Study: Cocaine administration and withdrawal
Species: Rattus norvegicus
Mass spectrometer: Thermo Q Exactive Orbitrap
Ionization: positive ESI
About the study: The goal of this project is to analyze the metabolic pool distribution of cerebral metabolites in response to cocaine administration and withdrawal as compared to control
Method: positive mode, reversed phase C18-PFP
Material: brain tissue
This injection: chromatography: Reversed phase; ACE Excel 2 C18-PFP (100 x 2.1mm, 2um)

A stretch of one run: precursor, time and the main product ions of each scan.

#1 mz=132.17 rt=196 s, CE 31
86.22 <100>

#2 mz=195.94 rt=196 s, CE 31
179.14 <2>  178.06 <6>  177.06 <5>  163.95 <100>  154.14 <5>  137.09 <3>

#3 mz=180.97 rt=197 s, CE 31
164.13 <9>  163.05 <34>  162.09 <24>  160.92 <3>  153.04 <5>  152.11 <6>  148.96 <45>  139.16 <2>  138.15 <16>  135.11 <25>  134.12 <100>  133.16 <65>  132.19 <5>  123.09 <3>  121.19 <3>

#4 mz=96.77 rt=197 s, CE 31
96.93 <2>  79.15 <100>  69.22 <65>  68.25 <16>  67.01 <8>  55.18 <35>

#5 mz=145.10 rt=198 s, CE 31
127.05 <49>  103.07 <4>  99.09 <3>  86.15 <6>  85.10 <100>

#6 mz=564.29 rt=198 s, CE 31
547.23 <100>

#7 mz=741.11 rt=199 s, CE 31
731.94 <13>  687.35 <22>  682.54 <100>  678.41 <15>  677.28 <54>  674.39 <15>  673.58 <96>  669.09 <39>  668.47 <64>  664.64 <11>  660.96 <15>  660.31 <19>  633.13 <47>  624.00 <32>  619.11 <28>  548.26 <24>  515.33 <25>  435.28 <15>

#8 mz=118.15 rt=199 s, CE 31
100.06 <2>  72.11 <100>

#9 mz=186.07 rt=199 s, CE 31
186.21 <6>  170.06 <9>  169.07 <35>  168.11 <34>  167.09 <83>  157.24 <15>  153.99 <7>  153.03 <7>  151.13 <6>  149.20 <7>  143.06 <8>  140.17 <10>  139.10 <12>  126.15 <10>  125.11 <6>  123.24 <7>  111.11 <10>  110.09 <100>

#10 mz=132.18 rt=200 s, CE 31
86.17 <100>

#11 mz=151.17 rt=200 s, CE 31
124.10 <27>  123.11 <100>  122.26 <4>  107.11 <4>

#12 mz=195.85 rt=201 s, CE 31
179.13 <3>  178.07 <7>  177.06 <9>  167.07 <2>  163.91 <100>  154.18 <7>  151.08 <3>  149.08 <2>  138.25 <2>  137.08 <4>  133.11 <3>  89.13 <2>

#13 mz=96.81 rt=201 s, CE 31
97.09 <9>  82.41 <7>  81.25 <5>  79.18 <100>  69.21 <80>  68.11 <43>  67.14 <17>  55.13 <29>

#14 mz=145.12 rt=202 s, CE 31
127.07 <49>  103.19 <5>  99.13 <2>  86.10 <6>  85.11 <100>

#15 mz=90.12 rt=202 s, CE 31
73.21 <5>  72.08 <100>  62.11 <11>  61.50 <15>  57.01 <3>

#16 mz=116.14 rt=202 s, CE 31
84.09 <9>  70.10 <100>

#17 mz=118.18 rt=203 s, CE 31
72.12 <100>

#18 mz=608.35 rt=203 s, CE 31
591.19 <100>  547.21 <2>  397.27 <2>

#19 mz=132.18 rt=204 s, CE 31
113.10 <2>  86.11 <100>

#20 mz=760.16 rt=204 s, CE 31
751.06 <16>  742.20 <28>  702.51 <13>  701.58 <92>  696.40 <13>  692.83 <13>  686.28 <12>  658.66 <18>  657.85 <30>  649.13 <39>  604.30 <13>  595.04 <16>  594.07 <100>  584.44 <20>  583.36 <61>  387.25 <51>  330.26 <13>  270.16 <15>

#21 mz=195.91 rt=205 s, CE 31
178.94 <3>  178.07 <9>  177.09 <7>  163.92 <100>  154.10 <5>  153.18 <2>  151.11 <3>  138.17 <2>  137.11 <2>

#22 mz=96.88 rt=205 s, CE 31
97.21 <4>  80.16 <3>  79.24 <78>  69.07 <100>  67.34 <16>  55.09 <44>

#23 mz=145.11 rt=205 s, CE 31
127.04 <47>  103.16 <5>  99.16 <3>  86.08 <7>  85.12 <100>

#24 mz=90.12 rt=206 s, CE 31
73.11 <8>  72.05 <100>  62.10 <16>  61.39 <5>  60.27 <3>  58.27 <2>  57.14 <4>

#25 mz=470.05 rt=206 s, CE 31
453.04 <5>  452.08 <19>  451.06 <5>  425.18 <2>  424.13 <3>  423.10 <16>  397.22 <19>  396.14 <100>

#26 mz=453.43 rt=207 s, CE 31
436.42 <33>  435.35 <100>  337.33 <2>  336.28 <8>  226.23 <5>  210.22 <4>  209.20 <11>

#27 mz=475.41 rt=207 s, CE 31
475.43 <100>  473.44 <1>  465.83 <1>  458.38 <20>  457.35 <65>  455.99 <2>  439.41 <2>  431.43 <5>  415.78 <2>  365.35 <4>  348.28 <2>

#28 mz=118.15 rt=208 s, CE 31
100.03 <2>  72.09 <100>

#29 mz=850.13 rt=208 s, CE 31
837.59 <18>  834.30 <9>  832.26 <21>  815.05 <9>  810.28 <10>  809.53 <21>  786.61 <9>  785.27 <100>  782.08 <10>  779.30 <15>  776.55 <8>  775.70 <28>  759.66 <9>  752.65 <21>  751.96 <44>  746.14 <11>  723.73 <22>  631.74 <17>

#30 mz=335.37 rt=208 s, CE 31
326.62 <100>  318.21 <53>

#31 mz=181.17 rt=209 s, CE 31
161.97 <3>  160.99 <2>  136.13 <4>  135.11 <33>  134.13 <100>  133.18 <53>  132.24 <2>

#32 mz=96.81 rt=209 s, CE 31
79.09 <81>  69.01 <100>  54.96 <26>

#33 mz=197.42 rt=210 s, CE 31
181.16 <3>  180.20 <23>  179.10 <24>  170.20 <7>  169.15 <7>  168.14 <7>  167.29 <4>  166.15 <6>  165.17 <7>  164.16 <6>  162.10 <3>  155.13 <3>  154.17 <7>  152.18 <6>  151.24 <6>  138.17 <3>  133.95 <3>  124.12 <100>

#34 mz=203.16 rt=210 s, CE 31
187.31 <3>  186.36 <6>  185.19 <17>  175.12 <3>  168.12 <4>  160.19 <14>  159.15 <100>  158.17 <11>  156.02 <7>  143.22 <4>  127.17 <2>  117.14 <4>

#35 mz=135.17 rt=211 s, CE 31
135.15 <24>  107.15 <2>  89.11 <100>

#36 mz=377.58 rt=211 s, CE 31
368.03 <34>  361.33 <48>  360.11 <100>  359.31 <95>  358.26 <42>  349.28 <49>  334.19 <65>  333.18 <62>  332.19 <59>  331.21 <75>  317.25 <35>  289.30 <29>  287.32 <37>  268.30 <42>  264.19 <30>  243.09 <53>  198.39 <26>  135.22 <27>

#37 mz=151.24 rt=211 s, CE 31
133.06 <5>  132.08 <2>  124.12 <11>  123.13 <100>  122.32 <9>  109.08 <5>  107.12 <17>

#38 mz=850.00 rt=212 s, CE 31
837.61 <38>  834.37 <18>  832.09 <59>  809.93 <25>  809.23 <16>  786.73 <17>  785.44 <100>  784.81 <60>  783.51 <12>  775.88 <66>  760.43 <11>  759.67 <17>  752.84 <41>  752.06 <85>  723.79 <38>  660.26 <18>  632.30 <14>  631.57 <11>

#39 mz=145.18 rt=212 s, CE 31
127.08 <44>  103.07 <5>  99.13 <2>  86.12 <6>  85.14 <100>

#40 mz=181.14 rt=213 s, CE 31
163.18 <2>  162.00 <4>  160.92 <3>  149.08 <5>  135.11 <26>  134.16 <100>  133.17 <64>  132.31 <4>

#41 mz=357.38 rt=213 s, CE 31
348.63 <100>  340.21 <75>

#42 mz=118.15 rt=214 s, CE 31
100.11 <2>  72.09 <100>

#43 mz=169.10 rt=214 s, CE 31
152.12 <3>  151.11 <100>  150.15 <34>  141.14 <23>  140.23 <3>  137.09 <17>  125.10 <3>  123.14 <12>  109.19 <5>  107.20 <7>

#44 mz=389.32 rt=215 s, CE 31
372.24 <33>  371.28 <83>  370.39 <14>  344.24 <7>  343.20 <17>  342.41 <4>  326.25 <15>  325.28 <49>  324.32 <5>  314.24 <25>  313.23 <100>  312.38 <13>

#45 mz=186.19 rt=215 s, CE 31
170.07 <7>  169.06 <63>  168.24 <50>  167.04 <89>  158.08 <9>  157.10 <22>  155.14 <6>  154.02 <10>  151.10 <13>  149.16 <6>  141.07 <8>  140.12 <8>  139.18 <15>  138.23 <7>  126.10 <10>  123.24 <12>  111.11 <11>  110.11 <100>

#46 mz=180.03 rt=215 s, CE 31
163.09 <14>  162.01 <8>  160.96 <6>  138.21 <2>  135.13 <19>  134.15 <100>  133.11 <87>  132.26 <15>

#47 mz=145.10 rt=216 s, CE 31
127.09 <49>  126.13 <2>  103.06 <5>  99.08 <3>  86.12 <6>  85.11 <100>

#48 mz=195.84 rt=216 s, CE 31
179.04 <4>  178.08 <17>  177.04 <11>  168.12 <3>  167.07 <3>  163.99 <100>  163.32 <18>  154.16 <10>  153.15 <3>  151.06 <3>  148.97 <5>  138.15 <4>  137.19 <5>  135.19 <3>  133.12 <4>  89.13 <3>

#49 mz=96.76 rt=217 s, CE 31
79.26 <18>  69.00 <100>  67.08 <22>  54.99 <25>

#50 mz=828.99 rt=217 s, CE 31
813.14 <4>  812.40 <29>  810.99 <6>  803.20 <100>  798.79 <6>  783.42 <3>  782.28 <3>  781.36 <68>  779.55 <3>  778.75 <3>  753.05 <42>  713.39 <4>  712.43 <13>  707.98 <25>  704.52 <3>  695.33 <3>  647.58 <7>  465.98 <3>

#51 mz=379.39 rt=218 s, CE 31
370.68 <100>  362.09 <64>  360.30 <4>  273.52 <2>  245.21 <9>  244.18 <6>

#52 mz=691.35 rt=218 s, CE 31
679.09 <28>  676.08 <94>  673.29 <31>  670.08 <20>  648.44 <24>  647.50 <86>  642.81 <30>  639.12 <18>  638.34 <17>  609.86 <94>  569.47 <60>  568.87 <38>  563.34 <100>  557.88 <30>  557.20 <71>  551.08 <15>  466.49 <16>  465.81 <43>

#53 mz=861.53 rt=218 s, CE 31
850.38 <10>  846.97 <33>  844.24 <40>  843.60 <100>  842.02 <7>  841.12 <9>  839.18 <25>  829.08 <8>  821.95 <75>  812.80 <8>  803.30 <8>  793.74 <50>  789.15 <11>  784.99 <8>  752.86 <17>  749.09 <9>  748.38 <18>  743.97 <9>

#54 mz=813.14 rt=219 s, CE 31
802.60 <100>  801.17 <17>  800.42 <30>  799.46 <25>  798.78 <21>  797.47 <23>  795.39 <12>  793.71 <16>  791.85 <12>  790.86 <23>  790.11 <47>  786.75 <29>  783.98 <9>  783.27 <21>  781.63 <9>  780.66 <16>  778.28 <12>  776.70 <17>

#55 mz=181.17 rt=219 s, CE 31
163.04 <3>  162.08 <3>  149.01 <13>  135.12 <26>  134.11 <100>  133.13 <58>  132.22 <4>

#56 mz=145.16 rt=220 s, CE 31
127.02 <48>  103.09 <5>  99.10 <3>  86.13 <7>  85.10 <100>

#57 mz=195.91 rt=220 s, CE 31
179.07 <3>  178.10 <14>  177.07 <8>  163.89 <100>  154.09 <7>  151.04 <3>  149.09 <2>  138.23 <2>  137.17 <3>  135.12 <2>

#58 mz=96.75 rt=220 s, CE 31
97.13 <10>  79.15 <100>  70.03 <8>  69.12 <99>  67.37 <15>  55.10 <75>

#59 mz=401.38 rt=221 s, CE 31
392.71 <100>  384.30 <78>  251.61 <2>

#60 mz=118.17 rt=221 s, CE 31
100.09 <2>  72.09 <100>

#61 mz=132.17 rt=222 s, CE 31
86.19 <100>

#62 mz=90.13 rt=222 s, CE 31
73.18 <6>  72.04 <100>  62.20 <12>  61.53 <14>  57.99 <3>

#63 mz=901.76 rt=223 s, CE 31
887.16 <17>  885.89 <18>  872.57 <72>  871.89 <30>  860.21 <44>  843.50 <37>  814.66 <27>  813.34 <25>  795.66 <30>  786.54 <28>  785.60 <31>  784.98 <70>  775.88 <60>  773.28 <18>  752.18 <100>  723.95 <26>  674.21 <18>  626.03 <23>

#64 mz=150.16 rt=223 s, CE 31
150.15 <18>  133.19 <31>  132.10 <100>  131.08 <79>  130.19 <17>  123.16 <23>  122.14 <21>  121.12 <5>  107.17 <22>

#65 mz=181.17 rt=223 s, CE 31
163.06 <5>  162.02 <4>  160.90 <2>  149.00 <8>  136.14 <2>  135.12 <25>  134.14 <100>  133.11 <60>  132.11 <3>

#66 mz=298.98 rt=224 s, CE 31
280.13 <3>  212.10 <7>  150.13 <100>  149.35 <8>

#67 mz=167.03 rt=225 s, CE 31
167.21 <2>  150.13 <54>  149.03 <33>  148.10 <7>  139.14 <13>  138.10 <14>  136.07 <3>  134.99 <62>  134.31 <7>  131.08 <2>  125.19 <4>  124.07 <3>  123.10 <8>  122.08 <2>  121.15 <27>  120.11 <100>  109.16 <4>  107.20 <8>

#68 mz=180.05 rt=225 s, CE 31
163.10 <100>  162.18 <13>  161.11 <40>  152.18 <3>  151.13 <3>  135.18 <12>  134.12 <68>  133.12 <87>  132.06 <20>  121.17 <7>  119.15 <4>

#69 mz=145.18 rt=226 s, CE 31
127.06 <53>  103.17 <5>  99.05 <4>  86.08 <6>  85.09 <100>

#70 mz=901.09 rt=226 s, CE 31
886.72 <11>  885.95 <13>  869.95 <13>  867.00 <33>  863.66 <100>  859.95 <42>  848.75 <18>  792.64 <22>  791.86 <15>  783.73 <15>  778.10 <10>  735.27 <12>  727.67 <11>  726.65 <41>  699.96 <20>  691.21 <12>  649.40 <20>  592.92 <13>

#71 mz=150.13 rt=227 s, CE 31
150.07 <18>  148.23 <3>  133.16 <32>  132.13 <100>  131.08 <86>  130.01 <15>  123.11 <73>  122.15 <23>  121.06 <26>  120.10 <3>  108.11 <2>  107.14 <8>  104.22 <4>  103.09 <4>

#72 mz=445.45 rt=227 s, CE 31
436.73 <59>  428.31 <100>  427.69 <5>  414.65 <4>  392.64 <3>  383.74 <2>  339.42 <3>  317.53 <3>  295.70 <8>  273.61 <7>  265.15 <2>  251.64 <8>  229.67 <4>

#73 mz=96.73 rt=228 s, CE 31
79.09 <57>  69.12 <100>  55.16 <30>

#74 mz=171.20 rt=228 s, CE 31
153.11 <2>  89.09 <100>  72.08 <12>
